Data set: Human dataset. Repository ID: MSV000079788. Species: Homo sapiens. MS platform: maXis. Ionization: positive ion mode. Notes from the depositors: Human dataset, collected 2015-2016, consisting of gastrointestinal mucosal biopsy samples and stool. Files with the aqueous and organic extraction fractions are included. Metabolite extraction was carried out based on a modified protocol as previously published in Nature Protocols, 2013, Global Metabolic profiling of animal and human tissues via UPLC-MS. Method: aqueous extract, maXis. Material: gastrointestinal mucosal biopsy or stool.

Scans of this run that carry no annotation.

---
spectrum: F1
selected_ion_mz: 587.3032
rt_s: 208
peak_mz: [129.0992,185.1581,189.0781,201.1168,213.1523,215.1317,217.0778,244.1576,306.9932,558.0016]
i: [310,1000,423,301,347,302,254,579,473,370]

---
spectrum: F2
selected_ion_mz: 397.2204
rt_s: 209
peak_mz: [120.0789,129.1000,130.0842,147.1105,171.1106,181.0928,199.1037,207.1095,248.1554,349.2025]
i: [1000,465,307,528,303,361,225,487,660,312]

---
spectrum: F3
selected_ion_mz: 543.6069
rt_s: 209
peak_mz: [127.0482,129.0996,173.0522,185.0892,201.1208,213.0829,226.1508,246.1763,284.1193,471.3216]
i: [324,361,196,232,254,971,1000,275,720,318]

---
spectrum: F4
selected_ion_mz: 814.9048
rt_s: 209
peak_mz: [129.0995,171.0730,284.1169,286.1346,355.1534,373.1652,471.3187,578.3007,578.8069,814.9005]
i: [514,550,632,708,654,486,1000,587,548,782]

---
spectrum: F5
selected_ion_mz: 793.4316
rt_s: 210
peak_mz: [110.0705,120.0788,156.0056,181.0919,245.1158,248.1576,282.1378,446.2546,447.2593,793.4302]
i: [283,427,161,157,158,285,208,496,160,1000]

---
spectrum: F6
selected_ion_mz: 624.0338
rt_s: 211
peak_mz: [393.9688,415.9711,455.9864,475.9931,477.9874,540.0047,558.0148,622.0288,624.0308]
i: [37,21,25,29,47,112,40,1000,21]

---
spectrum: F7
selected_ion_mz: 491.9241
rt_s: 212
peak_mz: [129.0999,147.1100,186.1189,187.1056,244.1618,272.0839,283.1332,290.0944,396.2158,414.2268]
i: [635,206,191,191,1000,207,240,226,248,238]

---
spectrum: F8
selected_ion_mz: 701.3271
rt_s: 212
peak_mz: [129.0999,169.0948,187.0687,213.0824,244.1615,284.1175,355.1565,415.2264,456.2003,546.2617]
i: [687,505,497,673,1000,775,917,508,595,482]

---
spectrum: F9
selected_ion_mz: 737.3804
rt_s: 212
peak_mz: [129.0999,186.1193,244.1616,283.1342,285.0191,301.1479,396.2200,414.2278,513.2959,737.3802]
i: [1000,309,711,295,204,218,254,502,302,315]

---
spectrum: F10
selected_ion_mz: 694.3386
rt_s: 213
peak_mz: [129.0993,143.1155,199.0653,227.0623,245.0723,285.0134,288.1139,316.1084,387.1446,388.1474]
i: [559,416,289,611,508,303,333,1000,529,382]

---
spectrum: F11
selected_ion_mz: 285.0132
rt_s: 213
peak_mz: [92.0471,108.0415,109.0442,130.0128,132.0092,156.0069,157.0091,158.0035]
i: [130,1000,57,108,33,767,53,22]

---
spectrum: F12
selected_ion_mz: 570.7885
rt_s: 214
peak_mz: [108.0413,129.0986,156.0067,157.0092,158.0034,213.0817,226.1112,285.0126,286.0150,287.0093]
i: [80,183,1000,99,48,36,33,604,73,266]

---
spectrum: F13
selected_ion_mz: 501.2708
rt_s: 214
peak_mz: [129.0980,130.0820,136.0716,171.0719,181.0544,187.1359,199.0642,217.0776,219.0729,245.0684]
i: [1000,166,244,259,233,184,186,224,304,273]

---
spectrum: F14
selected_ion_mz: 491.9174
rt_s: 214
peak_mz: [110.0679,120.0775,129.0980,141.0978,147.1081,171.1050,175.1131,244.1572,269.1165,417.2331]
i: [403,317,1000,307,324,383,365,622,261,395]

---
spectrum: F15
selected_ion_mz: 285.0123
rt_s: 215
peak_mz: [92.0466,108.0411,109.0444,130.0128,132.0092,156.0063,157.0097,158.0024]
i: [166,1000,62,127,36,758,51,32]

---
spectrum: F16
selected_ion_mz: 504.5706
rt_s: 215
peak_mz: [102.0521,104.0485,129.0978,136.0707,147.1084,171.0713,199.0641,219.0731,230.1419,245.0691]
i: [277,188,1000,236,230,336,221,332,215,292]

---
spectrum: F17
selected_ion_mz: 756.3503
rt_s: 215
peak_mz: [102.0520,129.0982,213.0811,215.1278,240.1268,243.0889,245.0679,341.2095,358.1109,756.3502]
i: [265,1000,278,267,246,352,321,263,255,458]

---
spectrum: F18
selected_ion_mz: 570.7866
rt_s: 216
peak_mz: [120.0774,129.0979,156.0061,185.0871,213.0802,226.1114,244.1212,285.0121,286.0121,287.0091]
i: [194,687,1000,133,187,140,157,710,145,237]

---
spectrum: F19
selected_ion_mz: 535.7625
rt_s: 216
peak_mz: [110.0674,120.0752,129.0971,154.0923,155.0779,172.1010,175.1132,187.1017,199.1009,288.1931]
i: [910,823,1000,537,612,545,468,741,649,840]

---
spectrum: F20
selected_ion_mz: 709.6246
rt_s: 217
peak_mz: [106.0464,129.0983,185.0856,213.0803,216.1272,217.0747,226.1112,240.1259,244.1210,344.1160]
i: [127,1000,99,198,100,120,233,207,137,102]

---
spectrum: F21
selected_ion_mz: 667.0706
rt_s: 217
peak_mz: [129.0980,143.1132,187.0645,189.0816,217.0753,227.0578,245.0681,286.0944,316.1033,387.1383]
i: [691,317,234,237,281,1000,435,299,777,257]

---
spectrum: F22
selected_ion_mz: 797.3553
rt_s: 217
peak_mz: [129.0974,131.1133,208.0887,214.1489,225.1160,242.1423,303.1675,313.1764,339.1916,631.2953]
i: [500,460,161,163,303,1000,200,315,206,224]

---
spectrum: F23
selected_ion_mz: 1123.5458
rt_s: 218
peak_mz: [129.0981,147.1096,204.0874,226.1107,227.1110,244.1217,337.1411,355.1425,585.2324,1123.5483]
i: [1000,153,148,625,202,478,182,146,154,396]

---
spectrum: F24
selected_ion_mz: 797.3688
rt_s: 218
peak_mz: [129.1000,131.1153,208.0937,211.1395,225.1193,242.1452,303.1720,313.1815,339.1969,631.3025]
i: [235,540,183,165,292,1000,191,242,258,235]

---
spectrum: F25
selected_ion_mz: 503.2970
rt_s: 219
peak_mz: [110.0687,120.0777,129.1003,133.0827,136.0733,141.1012,147.1106,159.0878,177.1075,244.1615]
i: [349,352,818,1000,332,354,579,414,440,307]

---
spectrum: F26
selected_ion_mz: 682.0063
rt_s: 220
peak_mz: [110.0709,129.1021,132.0787,159.0908,160.0938,175.1177,186.1226,187.0865,266.1244,269.1227]
i: [259,159,93,1000,109,172,133,138,107,102]

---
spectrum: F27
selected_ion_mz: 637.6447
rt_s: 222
peak_mz: [102.0536,129.1018,185.0919,213.0858,226.1178,234.1432,240.1328,244.1276,344.1244,362.2380]
i: [132,1000,170,370,308,194,161,328,141,98]

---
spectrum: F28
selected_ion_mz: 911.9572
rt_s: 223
peak_mz: [227.0674,245.0766,260.1988,288.1226,316.1165,317.1175,387.1530,388.1548,486.2241,911.9564]
i: [187,234,174,227,1000,172,949,171,185,479]

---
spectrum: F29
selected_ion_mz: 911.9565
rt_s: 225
peak_mz: [129.1023,227.0648,231.0965,245.0767,288.1208,316.1165,387.1560,388.1571,486.2235,911.9562]
i: [497,355,275,287,276,1000,819,304,311,454]

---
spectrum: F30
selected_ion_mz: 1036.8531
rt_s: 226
peak_mz: [227.0672,245.0786,262.1051,288.1219,316.1158,317.1187,387.1559,388.1578,486.2227,1036.8459]
i: [401,216,123,322,1000,160,782,287,207,254]

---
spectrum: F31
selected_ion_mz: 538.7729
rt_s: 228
peak_mz: [104.0502,120.0782,129.1000,147.1103,213.0828,215.1357,226.1138,240.1296,244.1258,260.1933]
i: [116,113,1000,113,211,177,241,181,134,96]

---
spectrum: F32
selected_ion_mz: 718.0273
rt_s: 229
peak_mz: [110.0698,129.0994,173.0858,201.0837,213.0813,216.1285,226.1146,244.1220,260.1922,544.1937]
i: [180,1000,229,214,370,164,332,319,190,221]

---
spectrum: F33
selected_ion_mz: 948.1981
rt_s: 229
peak_mz: [133.0582,227.0622,245.0720,288.1139,301.1461,316.1088,317.1107,387.1443,388.1496,486.2096]
i: [83,319,276,218,137,1000,138,603,169,85]

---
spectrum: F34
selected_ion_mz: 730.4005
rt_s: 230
peak_mz: [183.1454,211.1398,213.0840,241.0766,259.0865,282.1763,342.1234,360.1342,413.1586,471.3192]
i: [489,475,341,377,243,384,1000,323,489,268]

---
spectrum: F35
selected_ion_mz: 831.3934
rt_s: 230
peak_mz: [129.0990,131.1156,133.0578,187.0686,201.0821,227.0619,242.1447,245.0733,316.1071,387.1434]
i: [608,363,295,285,309,500,893,311,1000,529]

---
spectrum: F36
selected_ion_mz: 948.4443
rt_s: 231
peak_mz: [129.0993,169.0903,187.0680,227.0615,245.0716,288.1117,301.1430,316.1063,317.1111,387.1422]
i: [113,86,96,312,289,311,189,1000,113,790]

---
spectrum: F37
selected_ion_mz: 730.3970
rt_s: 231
peak_mz: [129.0987,183.1441,199.1041,211.1370,213.0835,241.0754,259.0850,282.1751,342.1210,413.1518]
i: [488,598,297,502,269,325,320,625,1000,426]

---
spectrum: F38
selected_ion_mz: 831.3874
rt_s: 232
peak_mz: [120.0764,129.1002,211.1427,225.1152,227.0590,245.0706,288.1065,316.1030,317.1080,387.1403]
i: [520,1000,443,374,510,463,376,394,505,384]

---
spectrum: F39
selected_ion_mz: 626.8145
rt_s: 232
peak_mz: [115.0831,129.0987,136.0717,159.0852,173.1237,237.1176,238.1230,623.0212,624.0179,625.0224]
i: [125,342,255,125,154,419,160,218,1000,198]

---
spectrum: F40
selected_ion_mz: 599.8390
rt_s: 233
peak_mz: [120.0781,129.0994,143.1148,171.1081,185.0875,441.2597,441.7617,442.2634,515.2947,599.8419]
i: [1000,273,716,523,300,688,365,279,281,708]

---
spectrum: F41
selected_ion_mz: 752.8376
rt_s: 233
peak_mz: [129.0996,183.1095,187.1027,201.1191,204.1284,211.1017,229.1133,326.1301,344.1377,432.2356]
i: [354,505,589,1000,332,381,463,399,391,340]

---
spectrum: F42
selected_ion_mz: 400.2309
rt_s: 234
peak_mz: [115.0840,120.0780,143.1147,157.0935,173.1243,175.1146,185.0880,201.1194,255.1395,272.1664]
i: [160,1000,561,323,417,177,243,165,364,217]

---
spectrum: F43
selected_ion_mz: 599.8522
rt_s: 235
peak_mz: [120.0805,129.1020,143.1179,171.1115,175.1171,185.0898,441.2682,441.7683,514.8018,599.8559]
i: [1000,249,588,517,303,393,673,328,303,688]

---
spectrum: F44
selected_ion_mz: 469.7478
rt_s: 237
peak_mz: [110.0703,120.0801,129.1011,141.1004,147.1125,169.0967,223.1528,280.1400,308.1693,393.2266]
i: [1000,787,407,292,353,417,285,794,254,235]

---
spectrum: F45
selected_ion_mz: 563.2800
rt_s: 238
peak_mz: [110.0707,129.1023,159.0756,181.1076,187.0708,209.1014,209.1376,216.0967,308.1694,441.2073]
i: [606,708,1000,319,547,345,429,535,460,323]

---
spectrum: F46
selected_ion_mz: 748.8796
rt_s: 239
peak_mz: [110.0709,120.0790,129.1016,148.0596,173.1278,187.1429,199.1789,215.1384,227.1740,328.2251]
i: [463,278,392,257,250,1000,250,930,188,352]

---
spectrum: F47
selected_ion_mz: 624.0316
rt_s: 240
peak_mz: [393.9692,413.9761,475.9936,477.9876,540.0052,558.0148,622.0297]
i: [29,20,27,57,113,41,1000]

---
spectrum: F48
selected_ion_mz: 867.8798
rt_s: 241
peak_mz: [129.1009,203.0640,204.1318,231.0610,317.2156,342.0887,355.1618,360.1020,361.1074,459.1704]
i: [220,257,218,701,214,186,232,1000,337,190]

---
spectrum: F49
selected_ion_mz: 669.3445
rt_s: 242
peak_mz: [110.0704,120.0799,129.1017,143.1180,185.0897,213.0872,226.1169,227.0977,622.0256,623.0284]
i: [344,392,1000,223,293,549,334,299,814,223]

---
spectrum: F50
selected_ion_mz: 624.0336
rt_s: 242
peak_mz: [393.9690,413.9759,455.9865,475.9930,477.9883,540.0049,558.0151,622.0294,624.0320]
i: [26,22,26,26,46,110,35,1000,21]

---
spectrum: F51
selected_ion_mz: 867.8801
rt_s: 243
peak_mz: [110.0705,204.1338,227.1014,231.0607,235.1192,317.2154,360.1020,361.1015,473.1881,711.8578]
i: [237,325,228,706,238,357,1000,328,228,244]

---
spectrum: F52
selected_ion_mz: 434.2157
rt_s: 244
peak_mz: [110.0711,119.0484,120.0798,130.0847,136.0753,147.1128,162.1009,201.1218,235.1160,285.1312]
i: [811,187,497,151,1000,126,133,117,243,145]

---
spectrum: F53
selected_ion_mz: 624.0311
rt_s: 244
peak_mz: [393.9695,455.9857,475.9925,477.9880,540.0043,558.0161,622.0287,624.0320]
i: [28,23,23,39,106,44,1000,21]

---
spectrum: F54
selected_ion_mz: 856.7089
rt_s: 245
peak_mz: [217.0806,227.0639,245.0758,255.1432,343.2055,397.1330,415.1441,458.2352,468.1677,486.1847]
i: [594,660,1000,502,977,810,584,525,537,561]

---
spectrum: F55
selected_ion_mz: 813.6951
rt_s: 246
peak_mz: [157.0597,173.0914,175.0707,268.0910,286.1018,304.1122,343.2071,357.1383,375.1485,630.2856]
i: [319,294,471,529,1000,337,855,778,389,347]

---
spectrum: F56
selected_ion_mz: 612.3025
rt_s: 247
peak_mz: [110.0709,120.0806,136.0751,166.0600,207.1231,235.1178,237.1229,238.1248,265.1170,589.3280]
i: [322,154,202,128,119,321,1000,135,267,98]

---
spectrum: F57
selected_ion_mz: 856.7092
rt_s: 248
peak_mz: [129.0998,171.0745,217.0809,238.0880,245.0779,343.2104,397.1320,486.1833,622.0263,630.2824]
i: [234,105,145,484,129,103,127,128,1000,131]

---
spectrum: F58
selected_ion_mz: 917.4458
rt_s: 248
peak_mz: [120.0800,207.1225,235.1171,237.1225,246.1826,265.1171,711.8579,712.3593,712.8583,917.4501]
i: [252,190,490,1000,192,794,572,512,193,806]

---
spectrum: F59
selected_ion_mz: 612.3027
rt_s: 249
peak_mz: [110.0711,120.0805,136.0753,147.1122,166.0606,207.1220,235.1182,237.1226,238.1250,265.1172]
i: [327,212,228,130,115,125,289,1000,136,237]

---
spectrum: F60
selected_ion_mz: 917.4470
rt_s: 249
peak_mz: [129.1002,235.1171,237.1224,246.1810,265.1179,663.3326,711.8589,712.3589,712.8580,917.4472]
i: [326,419,1000,341,939,329,816,873,365,975]

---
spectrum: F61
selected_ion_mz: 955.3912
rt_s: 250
peak_mz: [172.0595,241.0822,259.0925,301.1022,356.1072,374.1185,430.1448,545.1721,786.2750,894.3444]
i: [1000,573,556,759,455,658,583,622,555,629]

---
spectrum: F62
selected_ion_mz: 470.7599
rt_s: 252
peak_mz: [120.0806,121.0832,147.1116,171.1126,207.1114,233.1639,248.1594,282.1448,349.2072,446.2601]
i: [1000,99,113,102,152,160,168,92,105,221]

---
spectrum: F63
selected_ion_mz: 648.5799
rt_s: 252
peak_mz: [110.0718,120.0796,129.1003,157.1329,159.0889,185.0883,185.1283,188.0714,213.0873,284.1218]
i: [349,303,426,1000,250,236,926,302,406,322]

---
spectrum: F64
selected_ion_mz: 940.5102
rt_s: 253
peak_mz: [120.0819,129.1023,248.1641,282.1454,348.1877,359.1895,428.2467,446.2569,447.2597,940.5087]
i: [230,224,219,259,172,194,203,846,200,1000]

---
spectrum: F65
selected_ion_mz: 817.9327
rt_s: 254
peak_mz: [201.1233,211.1425,213.0876,241.0801,259.0909,282.1783,342.1280,413.1663,603.3520,612.3318]
i: [444,576,584,529,421,465,894,643,414,1000]

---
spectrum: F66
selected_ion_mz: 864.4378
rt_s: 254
peak_mz: [110.0679,129.1020,157.1313,173.1269,183.1472,201.1220,211.1425,227.1023,344.1411,486.2204]
i: [485,449,485,516,579,1000,485,425,797,570]

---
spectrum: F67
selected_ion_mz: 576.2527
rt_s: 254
peak_mz: [110.0692,129.1012,130.0852,183.1110,185.0541,185.1284,185.1612,231.0618,256.1653,344.1463]
i: [595,1000,489,465,643,499,560,506,671,638]

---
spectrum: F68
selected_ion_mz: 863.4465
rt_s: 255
peak_mz: [173.0919,173.1273,183.1476,201.1223,211.1426,243.1062,272.1606,342.1770,342.2103,373.2057]
i: [276,1000,425,744,315,314,475,271,212,312]

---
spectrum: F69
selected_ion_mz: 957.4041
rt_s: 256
peak_mz: [120.0866,201.1234,301.0979,344.1417,415.1810,416.1824,426.1413,486.2183,487.2227,599.3010]
i: [321,365,365,597,916,365,323,1000,458,422]

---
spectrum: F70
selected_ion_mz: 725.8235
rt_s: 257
peak_mz: [110.0710,120.0803,129.1017,133.0605,173.0557,187.0714,190.0824,207.1111,235.1047,261.1170]
i: [525,1000,894,760,644,502,646,759,630,597]

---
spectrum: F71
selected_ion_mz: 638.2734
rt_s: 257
peak_mz: [110.0705,120.0795,129.1017,143.0790,159.0890,185.1261,203.0629,231.0595,256.1657,344.1447]
i: [626,582,893,746,450,646,521,440,1000,594]

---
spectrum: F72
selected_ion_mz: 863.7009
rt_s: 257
peak_mz: [173.0906,173.1270,183.1491,185.1268,201.1219,211.1433,213.0896,373.2130,453.2437,861.3890]
i: [318,1000,404,289,628,385,303,386,281,750]

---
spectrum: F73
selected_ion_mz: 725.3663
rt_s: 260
peak_mz: [110.0691,129.0997,167.1152,175.1147,183.1459,195.1096,200.1354,211.1403,325.1797,579.2849]
i: [331,440,316,396,529,407,1000,439,607,422]

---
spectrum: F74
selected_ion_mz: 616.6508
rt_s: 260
peak_mz: [101.0695,110.0687,120.0782,129.1004,169.1281,173.1257,187.1046,201.1193,491.2267,539.9919]
i: [277,375,393,661,256,1000,371,502,247,275]

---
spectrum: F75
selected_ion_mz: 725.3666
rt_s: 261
peak_mz: [129.1001,175.1160,183.1117,183.1456,200.1359,228.1288,325.1813,579.6166,579.9464,722.8419]
i: [319,572,238,609,1000,534,468,309,281,273]

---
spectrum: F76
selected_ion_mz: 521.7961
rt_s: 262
peak_mz: [120.0790,129.0999,143.1152,171.1099,173.1242,185.0872,201.1193,280.1583,363.2117,428.2523]
i: [1000,444,776,649,668,692,381,452,694,385]

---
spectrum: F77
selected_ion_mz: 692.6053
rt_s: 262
peak_mz: [110.0703,129.0997,136.0722,157.1292,171.1089,185.1245,186.0827,199.1022,201.1167,226.1523]
i: [427,1000,390,694,346,422,452,428,375,336]

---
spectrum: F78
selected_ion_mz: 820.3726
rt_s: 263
peak_mz: [129.1020,155.0803,203.0645,243.1318,274.1404,284.1220,302.1330,303.1356,415.2150,544.2592]
i: [253,234,294,316,328,266,1000,235,250,343]

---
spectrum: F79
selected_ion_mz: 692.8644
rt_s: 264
peak_mz: [102.0514,110.0707,120.0815,129.1014,157.1297,159.0816,185.1306,186.1235,187.0712,201.1225]
i: [300,459,554,832,290,359,394,390,367,1000]

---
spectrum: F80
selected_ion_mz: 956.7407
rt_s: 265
peak_mz: [102.0558,172.0603,259.0911,301.1006,343.2075,356.1074,374.1179,430.1426,697.2298,786.2728]
i: [402,1000,490,693,589,404,507,410,369,380]

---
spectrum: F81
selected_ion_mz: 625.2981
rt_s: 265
peak_mz: [120.0802,393.9687,455.9857,475.9915,477.9879,540.0046,541.0084,558.0144,622.0278,623.0305]
i: [37,46,45,30,53,125,40,56,1000,318]

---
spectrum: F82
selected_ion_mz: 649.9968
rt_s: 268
peak_mz: [129.1015,157.1319,159.0904,185.1286,199.1067,201.1209,213.0856,228.1353,401.1864,444.2824]
i: [1000,551,711,446,437,420,397,434,460,446]

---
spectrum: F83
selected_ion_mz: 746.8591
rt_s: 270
peak_mz: [129.1010,201.1210,226.1533,229.1182,256.1639,300.1537,301.1605,371.1913,372.1975,484.2785]
i: [485,974,329,1000,370,931,301,838,314,257]

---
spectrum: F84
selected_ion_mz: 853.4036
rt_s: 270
peak_mz: [110.0716,136.0766,213.0857,237.1223,265.1164,312.1549,387.1890,577.7864,578.2835,853.4036]
i: [615,267,377,1000,709,320,263,378,287,423]

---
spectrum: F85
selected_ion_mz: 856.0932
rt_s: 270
peak_mz: [120.0802,136.0749,159.0730,213.0840,237.1207,244.0919,265.1171,577.7877,578.2854,854.4001]
i: [419,322,353,322,1000,382,643,774,436,341]

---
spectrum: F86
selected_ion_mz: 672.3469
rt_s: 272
peak_mz: [120.0798,129.1009,155.0822,173.1260,187.1069,200.1370,201.1214,227.1001,244.1639,258.1463]
i: [546,1000,353,621,281,369,484,466,601,284]

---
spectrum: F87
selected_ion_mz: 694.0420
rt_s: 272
peak_mz: [110.0711,120.0799,129.1011,136.0755,143.1188,159.0912,173.1269,183.1486,201.1222,213.0841]
i: [614,525,1000,916,422,716,453,521,757,496]

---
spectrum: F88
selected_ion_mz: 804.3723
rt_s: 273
peak_mz: [231.0606,344.1446,373.1331,415.1808,438.1786,458.2237,486.2167,487.2191,599.3016,696.2784]
i: [389,727,270,826,270,254,1000,234,302,251]

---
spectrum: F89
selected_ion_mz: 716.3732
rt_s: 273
peak_mz: [110.0715,129.1022,136.0730,175.1185,244.0920,284.1212,298.1768,313.1827,315.1288,428.2140]
i: [313,406,319,603,858,312,339,322,1000,340]

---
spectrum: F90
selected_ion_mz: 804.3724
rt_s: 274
peak_mz: [171.1127,213.1603,231.0609,284.1963,344.1447,373.1318,415.1795,458.2243,486.2170,599.3021]
i: [419,322,433,500,1000,361,899,313,908,411]

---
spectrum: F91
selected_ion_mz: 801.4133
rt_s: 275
peak_mz: [110.0703,129.1017,143.1166,171.1120,185.1624,284.1951,328.1834,344.1422,415.1801,486.2179]
i: [336,520,336,1000,524,926,527,730,374,683]

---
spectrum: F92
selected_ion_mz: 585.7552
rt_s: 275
peak_mz: [110.0707,120.0799,129.1019,136.0746,166.0852,187.1054,207.1142,235.1113,253.1165,254.1203]
i: [234,727,627,223,1000,334,460,206,760,226]

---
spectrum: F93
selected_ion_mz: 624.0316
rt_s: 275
peak_mz: [393.9689,475.9929,477.9878,540.0054,558.0155,622.0291,624.0316]
i: [26,25,47,106,35,1000,22]

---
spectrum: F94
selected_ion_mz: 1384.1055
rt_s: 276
peak_mz: [175.1159,272.1713,343.2068,344.2098,430.1449,458.2360,614.2239,630.2786,685.2658,1384.1050]
i: [180,176,583,167,234,266,236,212,242,1000]

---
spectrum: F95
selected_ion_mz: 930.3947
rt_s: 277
peak_mz: [102.0567,172.0594,185.0927,259.0922,272.1650,301.0987,343.2104,374.1165,458.2327,930.4041]
i: [642,1000,360,770,374,739,763,672,355,519]

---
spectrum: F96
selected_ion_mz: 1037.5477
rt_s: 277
peak_mz: [136.0739,169.0986,201.0846,204.0864,227.0984,335.1939,362.1638,590.2914,591.2772,1037.5482]
i: [180,166,238,169,160,260,185,213,160,1000]

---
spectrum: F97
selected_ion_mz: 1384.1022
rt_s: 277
peak_mz: [138.0501,259.0881,301.1011,343.2070,430.1355,458.2350,596.2122,685.2615,816.3409,1384.1039]
i: [276,255,314,786,273,264,342,323,251,1000]

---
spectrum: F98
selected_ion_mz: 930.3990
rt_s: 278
peak_mz: [172.0587,175.1197,227.0646,245.0766,301.0995,343.2068,359.1183,374.1177,451.1872,521.1844]
i: [472,334,690,409,322,360,487,1000,321,362]

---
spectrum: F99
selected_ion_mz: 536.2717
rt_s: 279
peak_mz: [104.0506,120.0787,206.0955,233.1599,248.1556,251.1163,252.1187,279.1103,349.2002,446.2526]
i: [159,434,408,126,271,1000,138,191,118,389]

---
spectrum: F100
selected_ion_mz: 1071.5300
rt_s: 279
peak_mz: [120.0776,251.1149,279.1106,428.2426,446.2509,447.2572,461.2104,593.3152,680.3456,1071.5333]
i: [53,50,76,87,452,133,59,76,61,1000]
